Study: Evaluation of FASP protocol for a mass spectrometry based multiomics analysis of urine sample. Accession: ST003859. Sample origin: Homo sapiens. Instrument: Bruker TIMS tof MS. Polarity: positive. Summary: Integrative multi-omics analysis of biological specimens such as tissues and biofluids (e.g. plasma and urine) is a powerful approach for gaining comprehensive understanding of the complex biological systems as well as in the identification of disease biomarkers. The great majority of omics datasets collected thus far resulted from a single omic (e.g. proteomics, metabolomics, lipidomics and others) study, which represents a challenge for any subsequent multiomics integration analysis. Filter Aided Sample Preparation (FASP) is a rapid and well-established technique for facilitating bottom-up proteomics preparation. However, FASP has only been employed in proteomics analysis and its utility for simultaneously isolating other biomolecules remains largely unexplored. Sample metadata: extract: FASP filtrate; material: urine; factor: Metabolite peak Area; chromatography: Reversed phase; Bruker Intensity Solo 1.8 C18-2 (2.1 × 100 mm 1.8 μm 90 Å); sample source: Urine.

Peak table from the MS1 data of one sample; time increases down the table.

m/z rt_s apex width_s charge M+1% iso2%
289.146 233 2.4e3 11 1 18 -
233.110 235 6.4e3 19 1 14 -
226.152 236 2.4e3 14 1 27 -
221.062 240 2.7e3 36 - - -
215.100 240 3.1e3 18 - - -
213.121 240 2.0e3 6 - - -
196.094 241 2.6e3 9 - - -
412.119 246 2.3e3 17 - - -
267.131 248 8.5e3 19 1 16 -
283.136 248 1.9e3 22 - - -
442.101 248 1.9e3 22 - - -
287.084 250 3.3e3 19 - - -
187.055 250 1.7e3 26 - - -
420.119 252 6.1e3 21 - - -
380.151 255 1.8e3 23 - - -
152.055 255 1.7e3 8 - - -
185.090 257 3.9e3 16 1 15 -
284.016 258 5.1e3 31 - - -
136.074 258 4.6e3 32 - - -
524.065 259 1.9e3 19 - - -
217.033 260 3.0e3 30 - - -
182.079 261 9.1e3 32 1 13 -
523.062 261 7.7e3 25 - - -
443.106 261 4.4e3 25 1 30 -
264.031 261 3.3e3 31 - - -
218.025 261 1.9e3 22 - - -
245.008 262 1.9e3 33 - - -
263.038 262 7.5e3 30 - - -
204.061 262 2.0e3 19 - - -
157.074 263 3.3e3 20 - - -
175.084 264 8.5e3 18 1 11 -
158.058 264 2.6e3 11 1 21 -
53.038 264 2.4e3 7 - - -
130.063 264 5.4e3 14 1 14 -
201.019 264 3.1e3 10 - - -
218.045 265 4.7e3 10 1 14 -
222.092 266 2.7e3 21 - - -
230.111 266 2.3e3 7 - - -
165.052 267 2.7e3 27 - - -
492.196 268 2.0e3 6 - - -
342.144 268 1.8e3 7 - - -
234.040 269 3.7e3 8 1 16 -
217.014 269 3.3e3 6 - - -
160.095 269 3.3e3 7 - - -
265.082 269 2.9e3 10 - - -
342.114 269 2.4e3 8 - - -
195.074 269 4.2e3 9 - - -
433.140 269 1.7e3 7 - - -
127.038 270 2.6e3 6 - - -
344.130 270 2.0e3 6 - - -
205.050 270 8.3e3 6 1 17 5
284.095 270 2.3e3 6 - - -
86.059 270 2.1e3 7 - - -
212.100 271 7.8e3 12 1 16 -
535.218 271 3.5e3 4 2 70 -
283.137 271 2.7e3 11 - - -
85.027 271 2.6e3 7 - - -
169.059 271 1.9e3 7 - - -
218.079 272 6.6e3 6 1 17 -
168.061 272 5.7e3 7 - - -
182.127 272 2.2e3 5 - - -
142.084 272 2.2e3 13 - - -
260.055 272 5.5e3 9 1 17 -
270.153 272 4.8e3 5 - - -
347.152 272 4.7e3 10 1 16 -
628.600 272 1.8e3 3 3 63 -
180.100 272 1.8e3 20 - - -
229.170 273 4.6e3 8 - - -
248.100 273 2.4e3 5 - - -
210.073 274 2.1e3 6 - - -
295.119 274 3.8e3 6 - - -
116.069 274 2.4e3 12 - - -
314.129 274 1.9e3 11 - - -
316.093 275 5.4e3 6 1 17 -
351.661 275 2.3e3 4 - - -
352.158 275 1.7e3 5 - - -
276.214 276 3.7e3 5 1 16 -
250.071 276 4.0e3 5 1 15 -
302.131 276 3.0e3 8 1 20 -
386.108 276 2.4e3 5 1 29 -
265.126 276 2.3e3 5 1 20 26
139.048 277 5.6e3 6 - - -
546.577 277 3.6e3 3 3 85 -
320.141 277 1.9e3 11 1 29 -
214.141 277 3.4e3 5 1 14 -
136.037 277 2.2e3 4 - - -
435.203 278 1.9e3 4 2 65 -
148.059 278 1.8e3 8 - - -
455.124 278 1.8e3 6 - - -
445.085 278 4.1e3 5 1 25 -
249.051 279 5.8e3 8 1 20 -
300.073 279 5.0e3 5 - - -
448.151 279 3.9e3 5 1 27 -
334.084 279 3.0e3 6 1 18 -
150.089 279 2.5e3 7 1 17 -
322.139 279 2.4e3 5 - - -
167.054 279 2.2e3 5 - - -
230.110 280 4.1e3 7 - - -
332.141 280 2.8e3 13 - - -
352.112 280 1.8e3 9 - - -
